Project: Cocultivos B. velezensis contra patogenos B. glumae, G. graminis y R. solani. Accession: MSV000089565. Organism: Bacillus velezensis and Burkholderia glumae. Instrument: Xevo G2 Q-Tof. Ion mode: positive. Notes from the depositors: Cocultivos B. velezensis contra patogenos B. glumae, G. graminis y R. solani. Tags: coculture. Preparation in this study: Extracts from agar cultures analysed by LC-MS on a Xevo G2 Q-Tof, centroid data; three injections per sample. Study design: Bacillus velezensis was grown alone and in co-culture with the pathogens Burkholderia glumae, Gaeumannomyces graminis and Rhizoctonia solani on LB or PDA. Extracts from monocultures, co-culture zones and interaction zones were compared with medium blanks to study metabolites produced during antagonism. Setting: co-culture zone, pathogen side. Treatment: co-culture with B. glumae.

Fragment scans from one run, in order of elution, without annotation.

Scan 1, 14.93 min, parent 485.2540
323.182 : 999
447.349 : 794
325.181 : 361
186.049 : 230
324.186 : 174
321.169 : 107
188.048 : 96
200.064 : 92
187.054 : 57
326.187 : 51
485.255 : 49
199.055 : 41
130.995 : 39
132.001 : 30
202.063 : 29
185.039 : 23
201.061 : 22
322.176 : 19

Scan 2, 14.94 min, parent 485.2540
323.184 : 999
447.349 : 910
325.183 : 349
186.050 : 295
324.185 : 172
321.169 : 111
188.049 : 109
200.065 : 81
130.995 : 58
199.057 : 46
326.186 : 45
485.253 : 42
202.061 : 31
187.053 : 29
322.165 : 23
132.000 : 22
321.210 : 21
185.045 : 18

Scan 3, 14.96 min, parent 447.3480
447.349 : 999
321.203 : 143
148.075 : 78
73.047 : 71
342.011 : 64
401.294 : 60
207.033 : 46
116.057 : 45
151.041 : 44
208.037 : 42
302.183 : 36
120.121 : 35
177.054 : 34
327.237 : 34
119.082 : 32
266.241 : 32
329.164 : 31
171.101 : 30

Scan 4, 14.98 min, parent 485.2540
447.349 : 999
323.182 : 509
325.183 : 193
186.048 : 108
324.189 : 62
321.167 : 52
188.046 : 50
200.064 : 44
199.051 : 40
130.992 : 34
187.053 : 29
321.211 : 25
202.064 : 24
485.259 : 21
132.995 : 17
253.103 : 16
199.064 : 15
322.165 : 14

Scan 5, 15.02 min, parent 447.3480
447.351 : 999
167.994 : 165
73.051 : 105
149.021 : 96
227.025 : 89
291.189 : 87
151.039 : 81
321.217 : 72
242.055 : 68
129.983 : 66
191.010 : 63
272.697 : 62
326.001 : 62
343.019 : 62
430.463 : 59
188.002 : 56
190.995 : 56
275.168 : 55

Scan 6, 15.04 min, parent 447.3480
207.034 : 999
149.026 : 927
321.218 : 854
167.995 : 750
116.055 : 635
433.111 : 614
192.003 : 531
147.068 : 520
214.168 : 510
174.085 : 437
434.289 : 437
100.074 : 427
150.046 : 406
354.267 : 406
161.130 : 375
282.075 : 375
386.260 : 375
165.107 : 364

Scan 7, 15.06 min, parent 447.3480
447.348 : 999
210.143 : 185
207.086 : 110
166.051 : 79
192.057 : 70
170.978 : 67
259.107 : 67
149.189 : 58
208.035 : 57
149.045 : 53
420.037 : 53
179.053 : 51
133.051 : 50
177.045 : 48
220.188 : 48
361.353 : 48
318.213 : 47
304.051 : 45

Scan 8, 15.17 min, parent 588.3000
588.298 : 999
323.183 : 329
325.183 : 100
335.110 : 94
267.048 : 85
396.107 : 84
326.066 : 79
328.055 : 72
329.056 : 55
336.115 : 54
324.186 : 54
383.101 : 50
269.048 : 42
200.065 : 40
337.108 : 40
354.065 : 39
410.122 : 37
268.051 : 36

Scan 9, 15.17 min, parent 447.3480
149.027 : 999
447.342 : 381
93.038 : 138
73.048 : 126
241.269 : 118
174.130 : 116
242.051 : 116
329.323 : 114
397.161 : 106
207.042 : 96
286.215 : 94
143.176 : 80
329.195 : 72
151.045 : 64
343.002 : 64
67.069 : 62
207.079 : 60
313.192 : 60

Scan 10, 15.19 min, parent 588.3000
588.299 : 999
323.182 : 350
335.111 : 112
325.180 : 109
328.054 : 105
267.047 : 96
326.067 : 80
396.110 : 79
200.064 : 79
324.184 : 63
336.116 : 53
300.011 : 53
329.056 : 46
383.097 : 42
269.048 : 40
385.101 : 38
337.113 : 37
330.050 : 31

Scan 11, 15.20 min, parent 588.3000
588.297 : 999
323.183 : 280
335.103 : 130
267.046 : 114
328.051 : 109
325.181 : 91
396.106 : 54
342.050 : 54
383.101 : 52
324.185 : 46
200.064 : 45
453.154 : 45
330.050 : 41
336.119 : 38
436.141 : 36
410.125 : 33
403.177 : 33
398.111 : 32

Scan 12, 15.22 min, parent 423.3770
137.110 : 999
81.073 : 427
136.102 : 175
109.068 : 174
127.080 : 115
149.111 : 112
217.173 : 111
79.056 : 105
155.076 : 84
163.128 : 72
138.113 : 71
95.087 : 60
203.156 : 57
191.160 : 55
135.098 : 52
341.290 : 45
287.246 : 40
161.108 : 36

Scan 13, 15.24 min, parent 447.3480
190.090 : 999
447.347 : 356
157.089 : 157
207.035 : 152
154.128 : 115
133.082 : 113
147.066 : 95
416.028 : 95
148.076 : 82
234.136 : 78
253.141 : 78
248.991 : 74
334.151 : 64
151.035 : 60
341.212 : 60
418.081 : 60
227.036 : 58
121.088 : 56

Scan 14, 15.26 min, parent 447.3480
190.089 : 999
447.351 : 366
276.072 : 353
407.039 : 254
149.062 : 160
343.155 : 103
391.072 : 101
430.444 : 101
168.067 : 93
214.166 : 93
189.078 : 92
147.067 : 90
207.078 : 87
127.095 : 83
150.090 : 83
438.820 : 75
216.095 : 74
123.123 : 66

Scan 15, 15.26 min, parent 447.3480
190.090 : 999
324.991 : 175
326.991 : 166
147.064 : 159
106.071 : 122
93.073 : 112
207.041 : 112
230.122 : 102
208.035 : 80
129.984 : 73
191.092 : 73
177.056 : 69
207.028 : 69
305.220 : 69
177.045 : 63
207.076 : 62
400.199 : 59
401.207 : 57

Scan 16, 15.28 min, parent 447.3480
190.090 : 999
148.070 : 168
447.347 : 113
124.025 : 110
346.248 : 102
191.099 : 101
279.185 : 91
400.143 : 87
184.115 : 80
73.047 : 73
291.231 : 68
116.055 : 66
207.041 : 66
189.089 : 64
247.251 : 56
222.132 : 54
298.187 : 54
187.104 : 53

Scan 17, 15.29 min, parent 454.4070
81.072 : 999
95.087 : 896
93.072 : 477
91.057 : 437
109.093 : 376
79.057 : 329
94.067 : 295
119.085 : 290
126.090 : 280
180.142 : 280
77.041 : 271
166.127 : 211
121.104 : 206
137.125 : 190
110.103 : 178
108.086 : 145
147.121 : 144
109.104 : 130

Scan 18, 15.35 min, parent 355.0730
73.049 : 999
267.002 : 723
250.973 : 495
252.947 : 234
270.986 : 187
116.057 : 177
95.088 : 157
251.975 : 135
88.020 : 121
329.174 : 118
344.192 : 118
343.200 : 116
245.118 : 111
151.857 : 98
272.980 : 89
194.095 : 84
260.804 : 81
269.993 : 76

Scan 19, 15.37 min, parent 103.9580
92.055 : 999
65.041 : 729
93.058 : 670
65.033 : 329
77.047 : 317
67.056 : 306
78.037 : 270

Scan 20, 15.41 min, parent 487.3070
487.305 : 999
214.044 : 703
200.065 : 579
213.037 : 574
132.002 : 302
215.039 : 299
216.043 : 172
202.063 : 165
267.120 : 158
199.058 : 154
134.000 : 89
283.111 : 88
351.173 : 87
171.025 : 85
281.099 : 83
282.108 : 82
130.994 : 81
201.064 : 79

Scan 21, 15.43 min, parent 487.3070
487.304 : 999
214.044 : 759
213.037 : 603
200.065 : 478
215.040 : 287
216.043 : 280
132.002 : 253
202.063 : 129
267.119 : 114
171.024 : 109
134.000 : 89
282.107 : 81
201.066 : 79
281.098 : 77
130.995 : 70
199.057 : 68
349.161 : 60
186.050 : 58

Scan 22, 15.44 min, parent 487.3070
487.304 : 999
214.044 : 822
213.038 : 537
200.064 : 392
216.043 : 267
132.002 : 226
215.039 : 225
202.064 : 135
267.120 : 106
199.057 : 99
134.000 : 94
171.026 : 90
282.107 : 71
130.994 : 70
201.062 : 58
269.115 : 57
186.048 : 57
349.163 : 53

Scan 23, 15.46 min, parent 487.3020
487.305 : 999
214.045 : 835
213.036 : 474
200.065 : 400
216.044 : 314
132.002 : 224
215.038 : 223
202.062 : 160
267.117 : 119
282.106 : 118
171.026 : 110
199.059 : 99
351.166 : 72
281.100 : 71
134.000 : 71
145.981 : 70
147.980 : 60
283.110 : 57

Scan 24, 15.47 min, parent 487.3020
487.304 : 999
214.044 : 722
200.065 : 487
213.036 : 444
216.044 : 297
215.038 : 291
132.002 : 225
202.063 : 160
267.121 : 100
146.988 : 90
281.099 : 83
269.119 : 72
171.027 : 70
349.164 : 70
199.055 : 68
134.002 : 65
145.982 : 63
282.106 : 61

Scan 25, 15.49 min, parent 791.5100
791.507 : 999
595.435 : 664
200.065 : 313
596.437 : 229
597.434 : 221
202.063 : 89
268.128 : 82
314.060 : 76
335.183 : 52
267.121 : 40
321.167 : 31
598.434 : 27
201.066 : 26
199.057 : 25
503.228 : 25
336.187 : 25
471.311 : 24
450.187 : 24

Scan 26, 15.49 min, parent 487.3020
487.304 : 999
214.044 : 798
200.065 : 518
213.038 : 345
215.040 : 289
216.044 : 282
202.064 : 210
132.001 : 182
199.059 : 114
134.000 : 99
171.026 : 88
351.169 : 84
201.057 : 73
199.022 : 71
283.097 : 69
173.025 : 69
267.122 : 59
186.049 : 58

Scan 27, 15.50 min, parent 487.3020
487.306 : 999
214.044 : 750
200.066 : 662
213.035 : 482
216.044 : 295
132.002 : 277
215.037 : 255
202.063 : 248
267.118 : 166
216.064 : 145
130.995 : 131
215.052 : 127
199.058 : 126
281.102 : 119
351.175 : 104
213.073 : 94
199.023 : 87
171.024 : 87

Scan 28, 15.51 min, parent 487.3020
487.304 : 999
214.046 : 895
216.059 : 839
200.067 : 825
213.038 : 348
132.002 : 305
173.006 : 305
215.050 : 299
202.063 : 262
201.068 : 243
216.041 : 232
267.118 : 219
145.011 : 166
130.994 : 153
199.056 : 139
351.177 : 132
269.128 : 108
213.072 : 107

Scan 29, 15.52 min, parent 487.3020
216.058 : 999
487.306 : 760
214.045 : 499
200.065 : 482
215.054 : 214
173.005 : 209
132.003 : 208
213.035 : 157
199.057 : 147
351.171 : 144
284.122 : 142
186.047 : 120
146.994 : 116
215.032 : 111
202.061 : 106
133.999 : 100
281.101 : 87
201.057 : 85

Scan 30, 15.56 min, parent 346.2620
346.260 : 999
149.032 : 426
162.040 : 260
150.038 : 61
136.022 : 35
109.012 : 30
148.026 : 29
163.044 : 27
151.036 : 15
174.134 : 15
117.060 : 11
204.087 : 10
268.056 : 10
168.987 : 9
164.036 : 8
232.116 : 8
108.006 : 7
149.056 : 7

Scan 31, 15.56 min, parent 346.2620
346.261 : 999
149.033 : 441
162.040 : 226
150.039 : 112
136.024 : 36
109.012 : 31
148.024 : 21
176.058 : 19
163.046 : 18
117.060 : 14
132.081 : 10
174.132 : 10
108.007 : 9
110.013 : 9
124.025 : 8
151.029 : 8
121.011 : 7
309.790 : 7

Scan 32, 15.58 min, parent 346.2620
346.260 : 999
149.033 : 433
162.041 : 245
150.037 : 85
148.024 : 42
163.046 : 37
136.022 : 28
117.060 : 24
176.055 : 21
109.015 : 20
174.128 : 19
190.068 : 14
260.151 : 13
151.028 : 13
315.185 : 12
204.088 : 11
151.038 : 10
164.037 : 9

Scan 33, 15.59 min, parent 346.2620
346.260 : 999
149.032 : 444
162.040 : 262
150.040 : 55
163.045 : 39
148.023 : 38
109.013 : 31
136.024 : 31
174.130 : 16
176.058 : 14
151.032 : 12
227.045 : 11
132.086 : 9
210.006 : 9
151.046 : 8
104.053 : 7
117.060 : 6
268.062 : 6

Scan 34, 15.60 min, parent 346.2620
346.261 : 999
149.033 : 448
162.041 : 232
150.037 : 91
163.042 : 40
136.024 : 29
109.014 : 23
132.084 : 23
268.068 : 22
168.986 : 18
151.029 : 18
211.005 : 16
176.059 : 15
274.161 : 14
218.099 : 13
204.083 : 13
117.062 : 11
330.226 : 11

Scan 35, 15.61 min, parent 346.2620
346.261 : 999
149.033 : 343
162.041 : 179
150.040 : 74
109.013 : 36
148.022 : 30
136.025 : 18
219.092 : 18
117.059 : 17
132.084 : 17
163.042 : 15
210.012 : 14
176.050 : 12
260.135 : 12
251.039 : 11
168.981 : 11
331.218 : 10
274.178 : 10

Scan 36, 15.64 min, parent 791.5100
791.508 : 999
595.435 : 503
200.065 : 296
596.435 : 175
597.434 : 170
202.064 : 81
314.060 : 75
268.128 : 56
709.391 : 48
335.185 : 43
450.182 : 28
598.437 : 27
267.122 : 26
316.058 : 25
270.127 : 24
269.122 : 24
337.186 : 21
336.187 : 20

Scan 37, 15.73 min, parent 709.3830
471.307 : 999
282.277 : 229
359.215 : 229
302.048 : 208
669.297 : 181
260.098 : 157
265.111 : 147
201.161 : 145
93.064 : 138
239.101 : 133
323.176 : 128
707.525 : 128
188.036 : 113
180.137 : 106
202.022 : 99
140.840 : 94
469.735 : 94
152.110 : 87

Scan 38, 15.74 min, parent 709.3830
471.302 : 999
671.326 : 447
200.070 : 405
669.310 : 310
302.030 : 252
471.327 : 233
531.334 : 224
141.076 : 217
77.041 : 198
244.070 : 198
495.509 : 192
260.190 : 185
472.310 : 176
265.273 : 163
505.294 : 163
109.100 : 156
135.120 : 150
332.333 : 150

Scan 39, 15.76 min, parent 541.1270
541.126 : 999

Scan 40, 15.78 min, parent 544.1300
544.125 : 999
317.204 : 10
374.271 : 9

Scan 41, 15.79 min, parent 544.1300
543.124 : 999
544.125 : 527
543.507 : 8

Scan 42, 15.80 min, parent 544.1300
543.124 : 999
544.124 : 572

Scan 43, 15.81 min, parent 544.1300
543.124 : 999
544.123 : 599
543.189 : 9

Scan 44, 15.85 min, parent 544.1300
544.126 : 999
471.701 : 9
174.146 : 9
172.103 : 9
265.138 : 9

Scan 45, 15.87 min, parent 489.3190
489.319 : 999
216.060 : 576
200.065 : 523
132.002 : 329
202.065 : 209
218.058 : 201
130.994 : 191
173.007 : 155
215.055 : 146
217.057 : 114
283.114 : 113
133.999 : 112
174.048 : 103
284.120 : 102
267.117 : 95
132.994 : 90
146.994 : 89
199.056 : 86

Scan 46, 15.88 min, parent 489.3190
489.320 : 999
216.060 : 991
200.066 : 578
132.002 : 389
218.059 : 345
202.063 : 226
130.995 : 226
201.038 : 204
134.000 : 159
199.056 : 132
215.053 : 116
174.049 : 110
201.072 : 84
173.004 : 83
267.123 : 82
285.118 : 77
146.993 : 77
283.116 : 72

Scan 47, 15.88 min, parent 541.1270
541.126 : 999
352.173 : 6

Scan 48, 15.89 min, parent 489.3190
489.321 : 999
216.060 : 967
200.065 : 765
132.003 : 363
202.063 : 299
218.058 : 287
130.994 : 266
201.037 : 260
173.005 : 238
134.002 : 173
215.058 : 172
199.053 : 170
217.059 : 154
201.063 : 153
267.121 : 143
283.113 : 118
150.012 : 77
281.131 : 75

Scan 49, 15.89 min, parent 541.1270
541.126 : 999
519.319 : 6
311.100 : 6
116.055 : 5

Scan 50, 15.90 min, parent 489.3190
489.318 : 999
216.060 : 818
200.066 : 652
132.001 : 471
218.059 : 433
202.065 : 373
215.052 : 262
130.995 : 261
133.998 : 241
173.006 : 217
283.125 : 192
174.048 : 168
199.059 : 150
201.038 : 150
267.124 : 143
217.065 : 131
132.993 : 129
284.129 : 102

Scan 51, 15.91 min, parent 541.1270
541.126 : 999
174.000 : 9
479.836 : 7
283.046 : 6
194.100 : 6
262.050 : 6
118.049 : 5
202.058 : 5
431.207 : 5

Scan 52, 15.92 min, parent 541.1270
541.127 : 999
202.072 : 14
328.958 : 12
329.218 : 8
138.021 : 8
132.078 : 7
192.066 : 7
245.051 : 7
109.103 : 7
118.053 : 6
174.123 : 6
267.091 : 6
389.240 : 6
512.303 : 5
71.087 : 5

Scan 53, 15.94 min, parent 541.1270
541.125 : 999
116.055 : 56
283.068 : 23
176.999 : 18
174.132 : 17
313.170 : 16
118.049 : 16
167.994 : 16
124.081 : 14
158.989 : 14
224.161 : 14
343.224 : 13
146.100 : 13
244.034 : 13
215.162 : 12
474.305 : 11
90.019 : 11
471.564 : 10

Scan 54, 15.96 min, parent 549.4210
355.291 : 999
95.089 : 700
127.116 : 569
155.147 : 492
298.342 : 441
85.105 : 329
81.072 : 277
378.269 : 220
383.325 : 197
156.148 : 172
71.086 : 167
292.141 : 158
280.121 : 144
93.071 : 138
292.156 : 135
109.105 : 125
383.340 : 103
371.259 : 101

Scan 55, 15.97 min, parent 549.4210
95.088 : 999
355.289 : 970
155.147 : 793
127.115 : 757
81.073 : 361
549.425 : 248
85.105 : 244
377.266 : 202
109.105 : 181
383.318 : 173
356.291 : 169
298.354 : 135
137.135 : 120
384.333 : 107
128.117 : 100
71.090 : 88
100.082 : 79
116.050 : 79

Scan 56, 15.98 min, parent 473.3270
200.065 : 999
473.326 : 415
202.064 : 355
132.003 : 327
134.000 : 107
201.064 : 102
267.119 : 92
199.056 : 74
269.121 : 58
130.994 : 56
268.127 : 42
150.012 : 35
133.007 : 30
203.065 : 26
335.184 : 24
337.184 : 20
213.068 : 18
253.100 : 16

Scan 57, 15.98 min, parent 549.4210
355.290 : 999
155.145 : 578
95.088 : 493
127.114 : 314
383.321 : 304
81.073 : 244
356.288 : 167
377.268 : 167
549.414 : 150
109.104 : 148
85.104 : 145
137.133 : 125
156.148 : 121
378.272 : 79
384.328 : 72
67.056 : 63
357.292 : 44
57.070 : 37

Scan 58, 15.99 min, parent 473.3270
200.065 : 999
473.326 : 449
132.002 : 350
202.064 : 350
134.001 : 104
199.057 : 96
201.064 : 95
267.119 : 93
130.994 : 58
269.119 : 49
268.124 : 35
335.181 : 27
150.015 : 21
270.122 : 18
132.992 : 17
185.040 : 15
213.072 : 15
152.012 : 15

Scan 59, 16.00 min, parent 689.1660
689.164 : 999
343.024 : 7
555.476 : 6

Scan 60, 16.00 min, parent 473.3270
200.065 : 999
473.326 : 578
202.064 : 389
132.002 : 377
201.064 : 131
134.000 : 120
267.120 : 120
199.057 : 98
130.994 : 78
268.125 : 50
269.119 : 42
150.014 : 26
335.186 : 23
133.006 : 22
337.184 : 21
185.043 : 20
132.991 : 18
152.011 : 14

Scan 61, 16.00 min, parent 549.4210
355.288 : 999
155.146 : 773
95.089 : 699
127.115 : 558
81.072 : 449
383.318 : 337
85.105 : 278
377.268 : 255
549.415 : 226
109.104 : 225
356.289 : 169
137.137 : 106
71.088 : 101
156.150 : 89
384.324 : 87
378.273 : 69
82.073 : 60
405.302 : 59

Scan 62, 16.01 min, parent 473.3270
200.065 : 999
473.325 : 510
202.064 : 350
132.002 : 322
201.065 : 123
267.120 : 102
134.001 : 89
199.056 : 59
130.994 : 45
269.118 : 39
268.124 : 34
335.183 : 31
132.994 : 31
150.013 : 31
203.066 : 17
135.120 : 14
185.041 : 12
213.075 : 11

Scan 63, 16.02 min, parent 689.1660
689.165 : 999
228.072 : 5
341.021 : 5

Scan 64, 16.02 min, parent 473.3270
200.065 : 999
473.325 : 475
202.063 : 343
132.002 : 308
201.065 : 100
134.000 : 99
267.121 : 99
199.056 : 95
130.995 : 50
132.995 : 41
268.125 : 40
269.122 : 28
335.182 : 26
150.013 : 26
203.064 : 25
270.132 : 16
337.181 : 15
213.075 : 14

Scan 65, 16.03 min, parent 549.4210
355.288 : 999
155.146 : 837
95.088 : 626
127.115 : 419
383.320 : 402
81.073 : 222
85.104 : 213
356.291 : 146
377.271 : 145
137.136 : 138
71.090 : 110
549.415 : 109
109.103 : 108
384.324 : 99
156.149 : 62
96.093 : 59
405.300 : 45
67.057 : 37

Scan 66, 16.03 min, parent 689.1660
689.164 : 999
343.021 : 6
147.069 : 5

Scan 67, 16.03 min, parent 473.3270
200.065 : 999
473.325 : 522
202.064 : 371
132.002 : 333
201.064 : 120
134.000 : 112
267.121 : 95
199.056 : 86
130.993 : 79
268.129 : 50
269.124 : 32
335.185 : 26
132.992 : 24
185.037 : 24
150.014 : 20
270.122 : 17
152.011 : 16
337.183 : 15

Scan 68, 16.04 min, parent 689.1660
689.164 : 999

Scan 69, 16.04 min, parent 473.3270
200.066 : 999
473.326 : 472
202.064 : 338
132.002 : 314
134.001 : 109
201.066 : 97
267.121 : 92
130.994 : 57
199.057 : 56
268.126 : 34
269.122 : 32
335.184 : 30
133.006 : 28
132.990 : 25
203.066 : 22
150.013 : 20
270.127 : 17
135.118 : 15

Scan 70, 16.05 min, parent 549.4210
355.289 : 999
155.146 : 839
95.088 : 765
127.115 : 420
383.318 : 396
81.072 : 382
85.105 : 252
549.427 : 160
356.289 : 150
109.103 : 138
377.272 : 118
298.353 : 84
156.150 : 81
384.327 : 79
405.299 : 76
67.057 : 71
96.091 : 63
71.088 : 63

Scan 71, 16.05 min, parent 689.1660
689.164 : 999
689.248 : 8

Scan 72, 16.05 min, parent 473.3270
200.065 : 999
473.324 : 532
132.002 : 361
202.064 : 333
201.064 : 125
134.000 : 123
199.058 : 106
267.121 : 95
130.994 : 65
269.123 : 52
150.013 : 37
268.127 : 33
335.183 : 30
337.187 : 28
132.991 : 24
270.119 : 23
185.044 : 20
203.066 : 20

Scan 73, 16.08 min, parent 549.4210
95.089 : 999
355.292 : 981
155.145 : 841
127.115 : 793
383.322 : 587
81.073 : 564
377.278 : 469
109.107 : 386
156.145 : 368
298.344 : 338
85.108 : 317
88.026 : 206
282.292 : 190
137.132 : 186
119.074 : 162
384.318 : 142
57.069 : 128
525.792 : 128

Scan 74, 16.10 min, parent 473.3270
200.066 : 999
473.326 : 463
132.002 : 372
202.064 : 361
267.119 : 123
134.000 : 112
201.064 : 112
199.056 : 65
130.995 : 64
132.999 : 52
268.126 : 44
150.015 : 37
269.124 : 34
335.185 : 22
152.010 : 20
203.070 : 18
337.183 : 17
69.069 : 12
